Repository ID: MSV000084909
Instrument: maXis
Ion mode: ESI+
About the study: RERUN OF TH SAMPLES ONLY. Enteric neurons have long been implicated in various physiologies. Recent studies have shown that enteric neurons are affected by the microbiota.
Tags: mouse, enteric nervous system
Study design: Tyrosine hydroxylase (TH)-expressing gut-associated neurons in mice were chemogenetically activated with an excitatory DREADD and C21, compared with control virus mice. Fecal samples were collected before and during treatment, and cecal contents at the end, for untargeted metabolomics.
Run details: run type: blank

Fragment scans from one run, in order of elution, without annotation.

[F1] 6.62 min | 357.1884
69.0714	4
83.0842	2
125.1329	5
181.0849	2
185.1535	14
220.9330	3
327.1773	100
328.1795	12
329.1875	3
357.1884	30

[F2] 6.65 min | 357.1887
83.0875	9
143.1399	5
185.1520	7
327.1785	100
328.1830	15
357.1883	20

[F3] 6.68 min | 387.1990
83.0829	5
125.1318	3
131.0029	2
155.1425	4
185.0413	3
185.1535	8
215.0518	6
327.1769	100
328.1810	17
329.1938	2
357.1881	22
358.1947	6
387.1993	53

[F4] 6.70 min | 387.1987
155.1477	5
185.1535	17
215.0561	5
258.8782	5
327.1766	100
328.1829	31
357.1854	23
387.1990	47

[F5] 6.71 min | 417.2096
125.1322	6
155.1442	5
185.1526	22
215.0520	19
220.9313	5
245.0632	10
327.1780	100
328.1780	20
331.2192	5
357.1886	37
358.1932	5
387.1544	6
387.1977	35
388.2017	13
417.2106	87

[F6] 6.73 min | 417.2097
83.0851	3
103.0388	3
125.1313	3
155.1439	7
185.1548	18
186.1627	3
215.0480	6
327.1789	100
328.1816	15
357.1878	25
358.1965	5
387.1994	53
388.1996	13
417.2084	68

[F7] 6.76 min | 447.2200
103.0389	3
132.9663	5
156.1456	4
185.0427	4
185.1530	17
215.0519	10
245.0638	12
297.1650	4
327.1784	100
328.1813	17
357.1901	12
358.1918	7
359.2029	5
387.1993	43
388.2027	6
417.2102	50
418.2159	16
447.2198	78

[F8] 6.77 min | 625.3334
289.9452	1
331.9532	2
351.9590	1
393.9698	3
413.9754	2
415.9720	2
455.9892	3
475.9933	4
477.9893	4
540.0053	11
541.0081	2
558.0170	5
622.0284	100
623.0308	27
625.3364	3

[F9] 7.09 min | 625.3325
331.9556	1
351.9600	2
393.9711	3
413.9765	2
415.9734	2
455.9873	2
475.9907	2
477.9882	5
540.0071	11
541.0088	2
558.0146	3
622.0286	100
623.0314	21
625.3324	4

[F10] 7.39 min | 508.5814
447.2161	6
508.5838	100

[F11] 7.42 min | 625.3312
331.9547	2
351.9613	1
373.9624	1
393.9703	3
413.9777	2
415.9744	2
455.9880	3
475.9914	3
477.9921	4
478.9893	1
540.0055	13
541.0084	3
558.0137	3
597.3397	2
622.0286	100
623.0328	26
623.3206	2
625.3307	8

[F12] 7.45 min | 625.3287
287.9459	1
331.9543	2
393.9713	3
413.9780	2
415.9700	1
455.9894	3
475.9940	3
477.9902	5
540.0048	11
541.0053	3
558.0175	5
597.3372	1
622.0284	100
623.0316	27
623.3108	1
625.3335	5

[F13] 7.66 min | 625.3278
125.9912	1
247.9340	1
289.9421	1
331.9546	2
393.9679	3
413.9758	2
415.9720	2
455.9871	3
475.9928	3
477.9944	4
540.0047	13
541.0106	3
558.0171	4
622.0285	100
623.0306	27

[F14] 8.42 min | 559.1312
223.0633	2
224.0615	1
315.1902	1
336.0815	2
357.0704	3
559.1302	100

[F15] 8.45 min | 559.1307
227.0471	2
559.1309	100

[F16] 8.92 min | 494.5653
184.8909	5
494.5656	100

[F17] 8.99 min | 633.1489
90.9809	1
184.8891	1
223.0606	2
225.0528	1
242.8502	2
287.0040	1
357.0671	4
361.0304	1
430.0898	1
431.0798	1
633.1502	100

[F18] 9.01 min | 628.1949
73.0482	12
91.0591	7
167.0567	7
184.8863	8
223.0643	47
225.0452	15
226.0438	8
266.9948	8
281.0522	15
283.0335	7
285.0071	40
286.0112	12
287.0168	8
297.0764	7
299.0584	28
300.0594	9
300.8018	7
301.0563	6
339.0455	7
355.0695	100
356.0674	28
357.0627	16
358.0687	7
359.0280	19
360.0304	7
371.0973	9
373.1002	6
429.0892	13
625.0330	15
625.3253	15
626.3484	7

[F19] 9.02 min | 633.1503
80.9492	2
167.0552	2
184.8901	3
224.0600	2
242.8486	1
285.0127	2
286.0112	2
287.0094	2
299.0611	2
301.0521	1
357.0678	3
373.1052	1
633.1497	100

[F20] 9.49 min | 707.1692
299.0621	2
357.0672	5
359.0302	2
361.0277	2
372.0944	2
693.5988	2
705.5015	3
707.1685	100

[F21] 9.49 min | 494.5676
184.8902	12
242.8465	6
381.8051	8
494.5668	100

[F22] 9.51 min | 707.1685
73.0471	1
80.9466	1
184.8884	2
223.0622	1
225.0679	1
227.0447	1
268.9799	1
282.0465	1
293.1358	1
299.0623	1
301.0578	1
343.0175	1
346.7883	1
355.0712	2
356.0705	3
357.0688	3
359.0331	1
360.0274	1
361.0237	2
372.1056	2
707.1685	100

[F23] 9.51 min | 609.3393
80.9475	2
184.8877	1
282.2806	1
607.3215	3
609.3403	100

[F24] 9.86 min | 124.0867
80.0568	5
81.0701	6
106.0653	15
107.0726	30
120.0808	11
121.0882	44
122.0956	100
124.0876	21

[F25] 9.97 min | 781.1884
73.0463	1
149.0448	2
167.0575	1
221.0889	1
223.0639	3
224.0652	1
225.0522	1
226.0448	1
239.0944	2
281.0472	1
284.8141	2
285.0158	2
286.0121	2
287.0073	2
288.0037	2
297.0745	1
299.0628	6
300.0639	4
301.0610	2
342.0155	1
343.0148	2
355.0700	7
356.0705	7
357.0703	9
358.0725	2
359.0316	3
359.0638	2
360.0248	2
361.0294	2
371.1011	2
372.1021	2
373.0974	3
431.0811	1
609.3483	2
781.1890	100

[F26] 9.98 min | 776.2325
73.0474	5
147.0669	6
149.0458	9
223.0640	28
224.0686	10
225.0435	16
226.0423	7
281.0475	15
285.0105	22
287.0088	5
297.0811	14
299.0612	33
300.0629	14
301.0626	6
303.0158	5
341.0179	21
342.0214	5
344.9784	5
355.0698	100
356.0689	28
357.0686	17
358.0690	5
359.0300	25
360.0314	11
361.0278	9
371.1021	36
372.1046	14
373.0973	7
415.0373	10
429.0871	15
430.0935	7
431.0980	6
445.1166	9
446.1252	8
447.1099	6
773.5914	5

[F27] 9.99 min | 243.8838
74.9375	5
80.9478	5
95.0859	5
124.0867	100
133.9747	13
135.9730	5
148.0862	24
192.8732	10
210.8854	7

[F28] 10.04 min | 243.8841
74.9378	7
83.0597	6
115.9636	12
124.0868	100
133.9737	10
144.0558	11
148.0873	33
185.0816	10
192.8693	6
202.8716	7
210.8826	6

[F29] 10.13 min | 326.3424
71.0836	4
115.9668	4
199.9002	5
210.8883	4
215.8890	11
220.8690	4
228.8938	6
230.8622	4
233.9006	19
235.8954	10
238.8799	4
243.8844	9
245.8939	5
251.9136	4
253.9043	4
261.8956	7
284.3310	5
324.1533	5
326.3423	100

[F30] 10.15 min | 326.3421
74.0601	7
115.9652	7
116.9712	4
117.9596	4
123.0789	4
126.9662	4
169.0877	3
202.8630	3
203.8883	3
210.8854	9
211.8862	4
215.8893	10
220.8703	10
222.8671	4
233.8990	9
235.8974	6
238.8768	6
240.8743	3
243.8841	6
245.8779	6
251.9096	5
256.8893	3
261.8983	4
263.8931	6
326.3412	100

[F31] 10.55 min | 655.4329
124.0865	2
125.0978	1
173.0159	2
237.1096	1
255.1341	2
295.1531	1
365.1818	1
443.2956	3
445.2694	22
446.2741	7
460.2957	80
461.2990	26
462.3047	6
478.3059	3
607.3252	2
653.3549	2
653.4197	1
655.4326	100

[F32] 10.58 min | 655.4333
123.0408	5
193.0816	3
195.0999	3
197.0774	3
323.1524	4
417.2419	5
443.2925	4
445.2776	10
446.2792	4
460.2961	67
461.2981	27
462.3030	5
478.3004	3
607.3261	4
653.3632	3
655.4347	100

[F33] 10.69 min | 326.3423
74.0603	10
80.9473	4
115.9640	7
116.9713	11
123.0409	7
123.0804	5
126.9670	5
192.8741	7
202.8689	5
204.8624	5
209.0787	4
210.8847	11
215.8887	13
220.8690	13
222.8650	11
228.8941	13
230.8820	10
233.9011	23
234.8931	4
235.8963	12
238.8796	12
240.8814	5
243.8851	14
251.9082	10
261.8961	9
263.8850	5
267.1153	6
284.3263	5
326.3408	100

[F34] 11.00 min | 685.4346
137.0580	5
181.0820	5
209.0773	5
231.1020	3
329.1707	4
337.1580	3
407.3007	7
450.9905	3
627.5740	4
683.4262	4
683.6317	7
685.4396	100

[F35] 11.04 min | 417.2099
107.9666	6
123.0412	8
147.0049	6
155.1426	5
185.1531	12
215.0480	5
233.1676	6
242.8458	5
247.0957	5
301.1011	5
301.1363	5
301.1802	6
327.1775	100
328.1794	19
357.1887	14
357.2412	6
358.1921	9
359.2175	7
361.1698	5
361.2626	5
363.1711	5
387.2010	45
415.2016	7
415.2509	6
415.2992	8
417.2102	63

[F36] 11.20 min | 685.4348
685.4357	100

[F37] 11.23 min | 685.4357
685.4358	100

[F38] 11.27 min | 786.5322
122.0959	23
123.0991	3
124.0866	100
125.0902	7
181.0841	2
226.9495	2
253.1004	2
439.2028	2
440.2062	2
495.2666	21
496.2656	11
497.2732	2
551.3286	31
552.3310	16
607.3931	42
608.3943	13
609.3389	2
609.3997	4
663.4557	34
664.4565	18
665.4576	4
783.7311	2
784.1877	2
786.5366	2

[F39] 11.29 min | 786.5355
122.0968	30
123.0998	4
124.0870	100
125.0902	10
213.0060	4
216.9225	2
495.2656	25
496.2675	13
551.3281	29
552.3308	8
553.3338	4
607.3915	38
608.4001	11
609.3948	3
610.3504	3
663.4541	34
664.4577	18
665.4701	3

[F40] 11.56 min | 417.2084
69.0690	6
80.9474	15
125.1322	8
140.9742	6
185.1514	13
191.0303	10
245.0655	7
275.1667	5
297.1640	6
327.1779	100
328.1822	9
329.1768	5
357.1484	7
357.1923	15
359.2151	6
387.1974	55
388.2050	9
415.2903	7
417.2099	77

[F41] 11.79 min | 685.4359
80.9488	2
137.0120	2
153.0014	2
171.0155	2
179.0651	2
216.9241	4
218.9192	2
226.9499	2
237.1108	2
351.1830	2
407.3055	4
683.5182	2
683.6343	2
685.4375	100

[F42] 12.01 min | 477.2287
64.9767	5
80.9492	11
82.9446	7
90.9759	8
132.9865	8
140.9004	6
158.9629	12
185.1512	4
216.9223	12
226.9507	5
243.1020	5
275.0718	5
327.1797	9
339.1644	5
357.1852	6
387.2012	11
417.2116	26
447.2224	20
448.2293	5
474.2278	4
475.3271	100
477.2337	35
